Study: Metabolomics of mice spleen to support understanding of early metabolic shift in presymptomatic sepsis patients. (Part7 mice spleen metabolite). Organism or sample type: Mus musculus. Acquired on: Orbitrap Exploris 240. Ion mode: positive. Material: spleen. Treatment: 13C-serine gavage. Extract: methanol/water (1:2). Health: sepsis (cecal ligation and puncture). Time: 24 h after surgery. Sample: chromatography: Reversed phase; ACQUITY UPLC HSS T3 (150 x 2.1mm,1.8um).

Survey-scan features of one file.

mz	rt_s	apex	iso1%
343.165	413	1.0e6	-
619.528	413	1.0e6	-
564.642	413	9.6e5	90
619.728	413	7.3e5	-
619.127	413	7.2e5	-
846.460	413	6.8e5	99
656.046	413	5.0e5	-
655.878	413	4.5e5	101
787.054	413	3.2e5	-
267.132	414	1.8e6	-
352.166	414	1.1e6	-
364.223	414	5.5e5	-
695.703	414	3.2e5	-
547.266	414	1.7e6	37
200.128	414	1.4e6	-
331.163	414	1.2e6	-
274.137	414	8.0e5	-
389.218	414	6.7e5	-
411.200	414	6.0e5	-
492.316	414	6.0e5	-
727.382	414	5.7e5	-
687.387	414	5.5e5	-
727.131	414	4.1e5	-
618.814	414	3.6e5	63
564.282	415	3.0e6	33
696.437	415	7.0e5	-
348.723	415	4.8e5	-
913.020	415	4.8e5	-
357.236	415	4.0e5	-
599.356	415	3.7e5	-
608.681	415	3.1e6	113
283.142	415	1.5e6	-
72.081	415	1.4e6	-
848.229	415	1.2e6	-
589.290	415	1.1e6	-
825.223	415	9.3e5	-
848.028	415	7.8e5	-
847.829	415	5.9e5	79
848.630	415	5.7e5	-
72.082	415	4.2e5	-
374.229	415	3.2e5	-
706.861	415	3.2e5	-
548.327	415	3.0e5	-
865.635	416	2.9e6	-
865.836	416	2.4e6	-
842.630	416	2.0e6	-
865.434	416	1.9e6	-
842.830	416	1.6e6	-
721.531	416	1.4e6	-
842.427	416	1.4e6	-
679.345	416	1.4e6	40
866.036	416	1.3e6	-
721.363	416	1.0e6	91
848.428	416	9.6e5	-
843.031	416	9.6e5	-
731.724	416	9.3e5	152
865.234	416	9.3e5	-
701.327	416	9.1e5	-
866.236	416	9.0e5	-
825.422	416	7.6e5	-
588.433	416	7.3e5	-
825.022	416	5.6e5	-
842.231	416	5.3e5	-
825.623	416	5.2e5	-
702.191	416	4.5e5	-
841.949	416	4.3e5	-
702.359	416	4.2e5	-
767.176	417	2.0e6	-
766.925	417	1.9e6	69
613.741	417	1.8e6	-
365.147	417	1.7e6	-
613.942	417	1.6e6	-
500.910	417	1.3e6	118
614.142	417	1.2e6	-
276.180	417	1.2e6	-
766.673	417	1.0e6	48
613.541	417	9.3e5	-
379.249	417	7.4e5	-
627.925	417	5.8e5	-
721.865	417	5.7e5	-
511.619	417	4.5e5	-
227.175	417	4.2e5	-
612.319	417	4.1e5	-
498.804	417	3.8e5	47
740.463	417	3.5e5	-
607.723	417	3.0e6	24
608.324	417	2.7e6	-
765.147	417	1.6e6	49
773.131	417	1.3e6	-
608.525	417	1.1e6	-
764.897	417	1.0e6	125
628.125	417	9.0e5	-
772.881	417	7.4e5	115
628.326	417	7.2e5	-
84.462	417	6.2e5	-
805.368	417	5.7e5	117
773.632	417	5.6e5	-
790.400	417	5.0e5	51
478.266	417	4.7e5	-
790.652	417	4.4e5	-
523.349	417	4.2e5	-
628.527	417	3.2e5	-
770.644	417	3.1e5	-
115.075	417	3.1e5	-
798.636	417	3.0e5	-
247.111	418	3.1e6	-
301.152	418	2.4e6	-
712.876	418	2.3e6	106
529.921	418	2.0e6	95
180.102	418	1.3e6	-
570.502	418	9.1e5	-
570.703	418	8.8e5	-
570.903	418	8.0e5	-
950.165	418	4.4e5	131
88.265	418	3.0e5	-
88.321	418	3.0e5	-
536.337	419	1.7e6	53
682.336	419	8.4e5	79
933.405	419	6.5e5	-
933.347	419	6.4e5	-
231.170	419	5.4e5	-
611.540	419	4.0e5	-
821.337	419	3.9e5	79
777.411	419	2.4e6	59
763.422	419	2.0e6	60
777.160	419	1.7e6	123
763.672	419	1.7e6	-
500.344	419	1.5e6	-
802.416	419	1.4e6	53
382.210	419	1.1e6	-
610.938	419	1.1e6	-
622.418	419	1.1e6	-
763.171	419	1.1e6	51
611.139	419	9.8e5	-
311.142	419	9.4e5	-
611.339	419	8.9e5	-
622.130	419	8.0e5	-
622.331	419	7.9e5	-
642.534	419	7.3e5	-
622.531	419	6.3e5	-
679.117	419	6.1e5	-
610.738	419	5.4e5	-
621.930	419	5.3e5	-
436.209	419	3.1e5	-
802.665	420	2.6e6	61
802.915	420	2.3e6	-
320.207	420	1.2e6	-
736.395	420	5.9e5	100
185.165	420	5.8e5	-
757.869	420	5.0e5	117
801.385	421	1.8e6	83
318.181	421	1.7e6	-
113.060	421	1.4e6	-
352.166	421	8.8e5	-
423.275	421	8.3e5	-
783.471	421	4.5e5	170
727.756	421	4.3e5	120
590.976	421	4.2e5	120
299.110	421	3.9e5	-
534.592	421	3.5e5	129
514.371	421	3.5e5	-
731.138	421	2.9e5	-
659.752	421	2.5e6	-
829.431	421	1.3e6	67
659.952	421	1.1e6	-
549.627	421	1.1e6	-
704.339	421	9.1e5	83
772.383	421	7.2e5	-
733.213	421	6.9e5	-
346.234	421	6.5e5	-
733.012	421	6.3e5	-
227.212	421	6.0e5	-
819.978	421	5.5e5	-
81.986	421	5.3e5	-
720.308	421	5.1e5	79
837.164	421	4.8e5	143
77.039	421	4.3e5	-
663.947	421	4.2e5	-
77.095	421	3.5e5	-
368.216	421	3.5e5	-
916.263	421	3.4e5	-
819.624	421	3.2e5	-
755.840	421	3.1e5	91
81.873	421	2.9e5	-
659.150	422	2.1e6	-
81.875	422	1.4e6	-
763.824	422	1.4e6	81
778.766	422	1.3e6	-
747.420	422	1.3e6	-
81.930	422	1.2e6	-
829.682	422	1.2e6	-
479.229	422	1.2e6	29
747.220	422	1.1e6	-
445.288	422	9.4e5	48
747.620	422	8.8e5	-
378.239	422	8.0e5	-
779.100	422	7.4e5	-
837.415	422	7.3e5	-
934.023	422	6.1e5	-
747.019	422	6.1e5	-
